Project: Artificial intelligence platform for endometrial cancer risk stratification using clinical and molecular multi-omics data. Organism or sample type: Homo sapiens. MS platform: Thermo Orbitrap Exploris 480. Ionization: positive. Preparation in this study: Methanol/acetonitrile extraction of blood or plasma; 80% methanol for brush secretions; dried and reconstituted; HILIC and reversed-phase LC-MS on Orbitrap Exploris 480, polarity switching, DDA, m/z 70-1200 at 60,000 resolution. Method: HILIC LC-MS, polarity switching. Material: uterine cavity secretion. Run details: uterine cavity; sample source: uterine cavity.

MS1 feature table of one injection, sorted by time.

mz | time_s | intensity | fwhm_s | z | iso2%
317.189 | 194 | 4.8e6 | 6 | 1 | -
467.301 | 194 | 2.7e6 | 9 | 2 | -
97.040 | 194 | 2.0e6 | 28 | - | -
456.405 | 194 | 1.9e6 | 5 | 1 | -
818.583 | 194 | 1.8e6 | 6 | 1 | -
667.116 | 194 | 1.3e6 | 7 | 3 | -
339.141 | 194 | 1.3e6 | 7 | - | -
681.791 | 194 | 1.2e6 | 7 | 3 | -
185.071 | 194 | 9.0e5 | 9 | - | -
476.373 | 194 | 8.4e5 | 5 | - | -
439.287 | 194 | 8.0e5 | 6 | 2 | -
114.893 | 194 | 6.6e5 | 10 | - | -
573.408 | 194 | 5.5e5 | 5 | - | -
174.185 | 194 | 5.2e5 | 7 | - | -
114.071 | 194 | 5.0e5 | 3 | - | -
343.295 | 194 | 5.6e6 | 5 | 1 | -
208.072 | 194 | 1.1e6 | 6 | - | -
472.342 | 194 | 9.8e5 | 6 | - | -
552.269 | 194 | 9.3e5 | 5 | - | -
173.071 | 194 | 6.4e5 | 26 | - | -
510.293 | 194 | 5.2e5 | 11 | - | -
706.145 | 194 | 5.0e5 | 6 | - | -
454.389 | 195 | 3.4e6 | 5 | 1 | -
530.287 | 195 | 1.8e6 | 6 | 1 | -
248.065 | 195 | 1.7e6 | 8 | - | -
177.066 | 195 | 1.4e6 | 23 | - | -
1013.669 | 195 | 5.4e5 | 4 | 2 | -
548.334 | 195 | 5.4e5 | 3 | - | -
568.244 | 195 | 5.2e5 | 4 | - | -
109.040 | 195 | 5.1e5 | 22 | - | -
448.342 | 196 | 5.1e6 | 5 | 1 | -
394.295 | 196 | 2.9e6 | 4 | 1 | -
452.373 | 196 | 2.8e6 | 5 | 1 | -
396.311 | 196 | 2.6e6 | 4 | - | -
136.048 | 196 | 1.8e6 | 13 | - | -
264.039 | 196 | 1.1e6 | 7 | - | -
490.317 | 196 | 1.0e6 | 11 | - | -
389.269 | 196 | 8.0e5 | 5 | - | -
563.265 | 196 | 7.6e5 | 8 | - | -
462.301 | 196 | 6.2e5 | 6 | - | -
402.112 | 196 | 5.5e5 | 12 | - | -
230.073 | 196 | 4.7e5 | 7 | - | -
451.362 | 196 | 1.5e6 | 16 | - | -
696.468 | 196 | 9.0e5 | 7 | 3 | -
492.345 | 196 | 6.2e5 | 9 | - | -
649.449 | 196 | 5.3e5 | 11 | - | -
474.357 | 196 | 5.1e5 | 3 | - | -
489.314 | 197 | 5.3e6 | 11 | 2 | -
450.358 | 197 | 2.2e6 | 5 | - | -
904.565 | 197 | 2.0e6 | 5 | 1 | -
461.300 | 197 | 1.9e6 | 5 | 2 | -
367.284 | 197 | 8.0e5 | 5 | - | -
145.076 | 197 | 7.4e5 | 21 | - | -
125.034 | 197 | 5.6e5 | 24 | - | -
804.553 | 197 | 5.4e5 | 24 | - | -
246.134 | 197 | 4.9e5 | 20 | - | -
176.038 | 198 | 2.5e6 | 9 | - | -
960.594 | 198 | 2.0e6 | 11 | - | -
371.298 | 198 | 1.9e6 | 3 | - | -
480.801 | 198 | 1.5e6 | 11 | 2 | -
392.279 | 198 | 1.2e6 | 3 | - | -
795.507 | 198 | 8.0e5 | 5 | - | -
446.326 | 198 | 7.6e5 | 5 | - | -
440.373 | 198 | 7.2e5 | 5 | - | -
527.339 | 198 | 6.8e5 | 4 | - | -
751.572 | 198 | 6.3e5 | 3 | - | -
811.482 | 198 | 5.5e5 | 4 | - | -
359.298 | 198 | 5.3e5 | 3 | - | -
420.311 | 198 | 7.4e5 | 6 | - | -
862.609 | 199 | 1.2e6 | 5 | 1 | -
83.060 | 200 | 1.9e6 | 23 | - | -
414.358 | 200 | 1.6e6 | 6 | 1 | -
948.593 | 200 | 9.1e5 | 6 | 1 | -
84.044 | 200 | 8.3e5 | 29 | - | -
227.007 | 200 | 5.5e5 | 7 | - | -
147.055 | 200 | 5.4e5 | 25 | - | -
723.541 | 200 | 2.9e6 | 4 | 1 | -
483.312 | 200 | 2.0e6 | 5 | 2 | -
87.044 | 200 | 1.3e6 | 6 | - | -
711.142 | 200 | 8.7e5 | 5 | - | -
148.039 | 200 | 6.8e5 | 27 | - | -
741.528 | 200 | 5.9e5 | 3 | - | -
726.561 | 200 | 5.8e5 | 3 | - | -
422.326 | 201 | 2.8e6 | 5 | 1 | -
739.514 | 201 | 1.5e6 | 5 | - | -
245.186 | 201 | 1.0e6 | 11 | - | -
561.234 | 201 | 7.8e5 | 7 | - | -
482.262 | 201 | 7.3e5 | 8 | - | -
412.342 | 201 | 6.9e5 | 7 | - | -
725.818 | 201 | 6.6e5 | 7 | 3 | -
583.441 | 201 | 6.6e5 | 16 | - | -
604.529 | 201 | 5.5e5 | 5 | - | -
340.107 | 201 | 5.1e5 | 14 | - | -
146.118 | 202 | 3.5e6 | 6 | - | -
159.076 | 202 | 2.3e6 | 23 | - | -
169.134 | 202 | 1.4e6 | 28 | - | -
341.268 | 202 | 1.1e6 | 6 | - | -
159.028 | 202 | 1.0e6 | 17 | - | -
268.123 | 202 | 9.0e5 | 9 | - | -
218.093 | 202 | 9.0e5 | 21 | - | -
